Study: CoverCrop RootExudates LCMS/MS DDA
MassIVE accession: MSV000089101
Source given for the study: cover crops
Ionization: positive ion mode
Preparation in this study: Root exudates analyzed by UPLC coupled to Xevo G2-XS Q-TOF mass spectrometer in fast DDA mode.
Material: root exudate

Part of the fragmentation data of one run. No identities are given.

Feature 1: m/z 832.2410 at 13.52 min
M/Z = 832.239 815.489 729.427 504.114 503.114 429.103 358.285 356.072 356.061 355.082 355.070 348.239 297.096 283.060 281.054 271.127 221.086 131.035
Intensity = 24 5 5 10 14 8 7 5 6 43 100 8 6 20 30 7 18 5

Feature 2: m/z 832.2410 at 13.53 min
M/Z = 832.246 697.884 505.131 504.101 503.111 357.078 356.084 356.071 355.296 355.068 341.014 283.049 282.064 282.050 281.053 221.092 147.062 73.051
Intensity = 23 4 7 4 4 9 12 7 4 100 7 4 7 4 18 29 5 5

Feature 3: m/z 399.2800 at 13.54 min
M/Z = 383.235 382.206 381.215 355.173 344.390 341.058 338.221 315.163 279.084 213.048 207.071 197.078 192.095
Intensity = 56 56 56 100 61 50 53 100 53 58 56 78 61

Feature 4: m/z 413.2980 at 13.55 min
M/Z = 397.207 377.165 309.172 259.111 232.090 133.079 88.078
Intensity = 100 56 78 97 56 67 53

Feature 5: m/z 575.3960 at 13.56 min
M/Z = 557.522 504.308 493.527 359.130 355.076 341.057 331.185 249.138 72.080
Intensity = 74 67 81 81 100 74 67 93 78

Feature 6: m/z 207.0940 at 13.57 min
M/Z = 202.764 165.132 165.118 165.108 161.102 149.086 149.036 149.021 148.086 147.118 132.079 129.063 124.970 124.137 124.089 123.049 83.064 80.053
Intensity = 5 8 15 14 5 5 6 5 96 5 5 4 16 5 100 5 75 6

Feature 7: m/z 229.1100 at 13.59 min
M/Z = 196.097 189.124 188.080 180.021 173.106 148.091 148.085 142.076 121.077 72.044
Intensity = 6 8 5 5 10 100 44 12 5 5

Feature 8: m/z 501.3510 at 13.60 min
M/Z = 501.358 484.274 419.950 402.165 377.460 295.173 279.101 277.170 250.182 179.050 169.042 139.109 135.081 135.075 89.069
Intensity = 35 6 8 8 7 100 6 8 8 6 6 10 7 17 23

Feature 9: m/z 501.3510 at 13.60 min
M/Z = 501.349 461.097 335.805 305.297 295.192 295.164 277.165 257.261 241.163 203.136 183.058 135.079 133.072
Intensity = 51 26 30 38 63 100 77 22 45 21 19 97 29

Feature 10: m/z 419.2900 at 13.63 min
M/Z = 321.145 308.141 221.049 215.156 150.037 149.030 149.022 136.038 121.026 109.059 81.073 81.067 71.086
Intensity = 5 5 5 8 3 72 100 9 3 3 4 5 5

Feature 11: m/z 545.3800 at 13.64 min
M/Z = 545.375 517.293 486.100 463.197 418.137 401.326 351.256 320.904
Intensity = 100 36 26 36 23 26 28 32

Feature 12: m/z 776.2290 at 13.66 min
M/Z = 504.123 503.106 489.831 446.115 445.123 429.095 429.080 372.100 371.102 356.077 355.090 355.071 341.033 341.013 281.066 281.054 223.075 221.097
Intensity = 17 8 15 8 30 23 22 23 100 23 26 58 18 18 22 28 9 15

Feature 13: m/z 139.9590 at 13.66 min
M/Z = 115.062 100.076 98.985 80.974 71.051 69.042
Intensity = 6 100 9 30 16 6

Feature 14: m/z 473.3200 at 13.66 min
M/Z = 446.239 355.028 263.246 183.117 179.072 171.012 135.085 87.045
Intensity = 80 39 35 37 61 65 100 39

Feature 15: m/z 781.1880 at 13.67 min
M/Z = 781.191 769.118 737.483 718.530 699.979 604.856 524.130 519.342 433.080 432.089 373.097 372.092 357.072 344.018 270.006 228.074 224.087 109.107
Intensity = 100 1 1 1 1 2 1 1 1 1 2 1 1 1 2 1 1 1

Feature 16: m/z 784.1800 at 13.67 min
M/Z = 743.498 638.503 594.489 586.497 560.894 470.198 407.302 161.138
Intensity = 64 56 64 50 69 100 56 72

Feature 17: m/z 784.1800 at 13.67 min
M/Z = 749.561 740.654 615.322 277.279 123.113
Intensity = 83 83 92 100 83

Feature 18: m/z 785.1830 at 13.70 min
M/Z = 785.171 724.555 657.481 581.547 543.399 117.091
Intensity = 100 16 14 20 13 13

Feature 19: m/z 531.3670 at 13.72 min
M/Z = 485.328 449.947 375.185 341.854 222.081 129.058 74.097
Intensity = 43 41 41 43 100 55 41

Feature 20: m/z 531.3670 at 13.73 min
M/Z = 517.299 515.384 511.998 279.171 147.087 133.076
Intensity = 56 56 59 65 100 85

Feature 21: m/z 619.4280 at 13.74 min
M/Z = 616.978 557.274 337.229
Intensity = 100 95 95

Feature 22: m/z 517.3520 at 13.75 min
M/Z = 501.490 470.651 463.247 403.145 393.930 289.130 277.248 170.061 97.104
Intensity = 51 60 63 80 57 63 54 100 57

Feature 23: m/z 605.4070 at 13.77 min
M/Z = 605.407 435.316 423.300 337.168 263.149 225.140 119.083
Intensity = 100 28 11 12 16 36 11

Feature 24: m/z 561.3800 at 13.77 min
M/Z = 480.960 475.313 431.260 403.234 383.158 379.803 366.340 346.858 312.260 310.884 260.084 161.139 124.018 115.110
Intensity = 78 78 67 81 81 93 81 78 78 67 78 67 100 67

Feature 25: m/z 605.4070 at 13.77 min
M/Z = 390.275
Intensity = 100

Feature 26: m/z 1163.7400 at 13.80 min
M/Z = 1122.950 1099.889 1083.998 459.339
Intensity = 43 67 43 100

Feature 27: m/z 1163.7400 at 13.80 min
M/Z = 1012.909 1007.967 848.297 794.597 597.329
Intensity = 72 72 84 100 72

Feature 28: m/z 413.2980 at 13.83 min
M/Z = 413.296 372.169 332.868 271.106 241.052 221.228 187.049 170.883 155.077 149.136 135.120 78.047
Intensity = 79 71 100 59 59 74 53 62 82 68 53 88

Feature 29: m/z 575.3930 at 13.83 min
M/Z = 317.080 295.315
Intensity = 96 100

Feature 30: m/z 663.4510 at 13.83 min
M/Z = 623.358 619.299 617.396 608.389 607.393 607.375 573.493 561.231 552.331 551.325 549.234 537.366 496.257 384.193 302.163
Intensity = 48 41 41 45 98 86 50 41 52 100 59 91 66 48 84

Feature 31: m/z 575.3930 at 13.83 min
M/Z = 558.604 535.260 522.952 493.192 394.199
Intensity = 53 100 62 53 62

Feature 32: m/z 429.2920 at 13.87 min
M/Z = 331.178 297.120 261.164 261.140 207.166 193.164 193.098 173.139 111.081
Intensity = 48 100 32 32 48 41 30 38 38

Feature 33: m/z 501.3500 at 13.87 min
M/Z = 419.973 377.795 295.176 291.202 277.175 251.102 229.163 165.041 163.152 135.089 135.081
Intensity = 24 11 100 14 25 12 11 17 10 11 24

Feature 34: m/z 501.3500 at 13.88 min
M/Z = 295.180 295.165 291.115 277.148 165.037 135.087
Intensity = 100 23 25 20 32 75

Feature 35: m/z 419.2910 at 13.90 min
M/Z = 401.999 379.185 369.126 335.039 231.134 195.119 194.019 171.138 149.024 127.147 123.118 121.031
Intensity = 9 4 5 5 5 5 14 4 100 12 6 10

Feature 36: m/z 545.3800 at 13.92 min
M/Z = 535.145 482.387 417.219 413.144 386.184 289.267 151.113 151.097 129.065 91.056
Intensity = 80 70 45 85 50 100 90 45 63 48

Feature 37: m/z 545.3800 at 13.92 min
M/Z = 545.377 543.494 529.733 527.426 498.378 419.221 231.078
Intensity = 100 18 17 16 17 19 19

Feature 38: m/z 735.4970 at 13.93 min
M/Z = 735.505 669.958 645.497 620.557 595.495 568.267 435.301 395.256 240.129 189.095 113.059 108.085
Intensity = 100 5 7 8 12 7 10 13 6 7 8 6

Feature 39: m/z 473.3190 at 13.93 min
M/Z = 473.322 315.150 312.117 306.132
Intensity = 100 8 14 9

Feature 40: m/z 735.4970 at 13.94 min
M/Z = 735.505 694.973 689.516 654.955 651.388 645.524 634.924 531.883 508.084 496.566 491.552 460.919 395.249
Intensity = 100 9 4 5 12 6 6 12 6 5 4 5 5

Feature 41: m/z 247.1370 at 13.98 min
M/Z = 208.032 207.030 177.158 177.053 161.057 148.095 148.087 141.009 125.088 124.094 124.087 66.030
Intensity = 5 9 12 4 4 10 16 10 11 27 100 4

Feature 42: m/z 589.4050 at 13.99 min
M/Z = 572.404 295.185 290.330 201.187
Intensity = 67 100 77 63

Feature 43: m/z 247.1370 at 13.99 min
M/Z = 219.086 207.041 207.028 191.001 189.108 155.082 149.119 148.087 142.027 141.018 141.004 125.083 124.091 83.059
Intensity = 3 5 3 3 5 3 3 6 11 17 4 4 100 3

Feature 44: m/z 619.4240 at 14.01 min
M/Z = 619.456 619.437
Intensity = 30 100

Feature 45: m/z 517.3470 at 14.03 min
M/Z = 485.241 355.203 281.063
Intensity = 47 64 100

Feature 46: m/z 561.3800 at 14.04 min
M/Z = 561.372 230.142 219.212 193.160 167.998 137.134
Intensity = 100 52 26 21 18 18

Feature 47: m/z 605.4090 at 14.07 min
M/Z = 521.360 463.727 177.009
Intensity = 95 95 100

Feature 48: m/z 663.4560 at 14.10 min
M/Z = 663.463 619.406 619.357 609.407 608.412 607.409 607.383 551.317 551.296 536.931 495.282 387.172 385.188 227.030 136.058
Intensity = 100 5 4 5 16 6 14 5 6 6 9 5 7 5 4

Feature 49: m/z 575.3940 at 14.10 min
M/Z = 532.547 531.002 515.463 498.279 355.075 277.183 166.169
Intensity = 55 50 33 34 100 34 34

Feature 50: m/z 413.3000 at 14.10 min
M/Z = 395.178 373.227 372.159 309.188 142.125
Intensity = 77 51 60 100 51

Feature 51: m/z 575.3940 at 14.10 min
M/Z = 548.272 504.594 495.411 387.251 324.239 207.090 151.101
Intensity = 100 67 58 50 83 56 83

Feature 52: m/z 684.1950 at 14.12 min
M/Z = 684.203 583.303 431.093 430.094 429.116 429.087 415.109 356.076 355.079 355.063 342.025 342.013 341.029 341.013 281.059 221.081 197.189 147.079
Intensity = 13 4 4 33 4 100 5 7 36 7 8 5 24 6 6 26 4 11

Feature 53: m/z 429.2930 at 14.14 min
M/Z = 412.367 412.286 388.947 333.201 311.301 271.118 163.105 101.114
Intensity = 31 64 39 46 72 100 30 38

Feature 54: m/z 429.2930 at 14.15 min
M/Z = 344.173 343.117 277.147 231.180 223.055 211.100 147.002 129.052
Intensity = 43 100 43 39 63 54 43 59

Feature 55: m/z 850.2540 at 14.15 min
M/Z = 503.106 446.128 445.126 430.102 430.087 429.088 372.106 371.101 369.134 356.091 356.073 355.072 341.025 297.084 282.054 281.070 281.050 223.065
Intensity = 12 21 40 7 12 10 29 58 12 10 9 100 17 22 8 9 15 12

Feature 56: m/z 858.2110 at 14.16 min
M/Z = 858.199 758.951 712.531 613.554 603.845 441.311 267.010
Intensity = 100 6 3 4 4 3 3

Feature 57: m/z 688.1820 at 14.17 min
M/Z = 661.407 477.982 433.091 433.068 431.092 357.080 355.064 344.024 344.006 343.023 342.014 341.014 296.111 284.041 222.083 209.025 177.116 89.057
Intensity = 12 13 100 14 66 28 11 12 12 18 13 13 11 11 33 12 16 11

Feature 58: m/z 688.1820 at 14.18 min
M/Z = 647.478 616.708 452.216 432.090 431.085 430.071 429.076 391.661 356.079 355.066 344.018 343.043 343.018 341.026 282.049 210.029 177.106 133.092
Intensity = 23 24 42 100 91 31 20 30 35 19 98 32 43 49 36 19 19 50

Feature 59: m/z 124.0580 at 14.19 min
M/Z = 109.077 84.066 84.045 83.063 81.056 77.037
Intensity = 5 6 5 100 11 5

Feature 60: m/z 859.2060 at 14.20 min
M/Z = 859.210 845.046 842.778 830.250 734.076 649.818 441.302 434.810 382.953 360.065 198.144
Intensity = 100 1 1 1 1 1 6 1 1 1 1

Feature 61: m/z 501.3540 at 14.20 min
M/Z = 496.563 457.289 455.042 420.228 303.064 295.176 281.042 277.165 165.033
Intensity = 15 23 18 17 21 100 19 24 18

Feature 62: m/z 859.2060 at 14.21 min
M/Z = 859.200 850.093 819.688 723.486 686.510 546.444 495.332 441.309 382.370 380.248 356.069 314.243 231.203
Intensity = 100 1 1 2 2 2 1 3 2 1 2 2 1

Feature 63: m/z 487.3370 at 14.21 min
M/Z = 441.328 413.406 320.832 95.049
Intensity = 73 90 100 60

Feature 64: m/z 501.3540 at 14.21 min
M/Z = 455.172 372.072 295.181 295.158 281.050 277.168 212.181 205.189 165.040 136.078 117.965
Intensity = 18 17 100 21 42 77 20 29 41 16 26

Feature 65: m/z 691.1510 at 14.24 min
M/Z = 691.159 573.356 442.846 433.101 257.058 117.096
Intensity = 100 6 5 7 5 10

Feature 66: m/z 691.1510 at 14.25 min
M/Z = 691.154 660.223 651.487 605.371 602.961 563.374 467.385 438.277 433.090 414.197 404.985 379.232 329.088 321.243 253.201
Intensity = 100 4 5 5 3 3 3 5 3 7 3 3 3 3 3

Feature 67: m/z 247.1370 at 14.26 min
M/Z = 232.119 230.116 207.042 207.033 201.049 191.004 165.111 162.053 148.099 148.092 141.013 125.095 124.086 83.059
Intensity = 5 4 8 5 10 28 5 5 12 39 9 11 100 5

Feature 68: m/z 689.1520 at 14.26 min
M/Z = 689.162 434.080 433.082 432.084 429.098 414.194 402.983 355.070 343.016 335.262 309.190 295.112 293.092 225.083 224.080 222.079 221.081 113.999
Intensity = 100 1 3 4 2 1 1 2 3 1 1 2 2 2 1 1 2 2

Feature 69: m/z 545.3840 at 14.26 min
M/Z = 502.178 423.948 360.126 343.184 216.956 163.083
Intensity = 54 44 100 67 48 73

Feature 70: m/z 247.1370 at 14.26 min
M/Z = 213.171 207.039 207.030 201.048 191.005 187.026 173.052 165.118 148.087 125.089 124.093 124.086 107.061 79.054 77.041
Intensity = 7 24 16 18 6 9 5 7 29 19 74 100 7 7 5

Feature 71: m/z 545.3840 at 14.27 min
M/Z = 411.828 360.253 250.896 227.185 147.041
Intensity = 53 53 67 58 100

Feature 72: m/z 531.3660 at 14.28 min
M/Z = 411.001 277.919
Intensity = 100 96

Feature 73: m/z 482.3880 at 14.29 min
M/Z = 443.317 442.314 441.329 441.299 421.273 410.084 315.165 283.196 283.169 278.136 239.153 213.242 135.111 133.089 131.072 90.065 89.058
Intensity = 5 26 9 100 8 5 9 5 13 6 14 5 5 19 12 6 5

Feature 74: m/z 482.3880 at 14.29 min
M/Z = 442.304 442.291 441.317 441.300 423.903 408.205 370.139 315.157 284.192 177.109 133.092
Intensity = 58 16 21 100 20 5 5 5 9 6 46
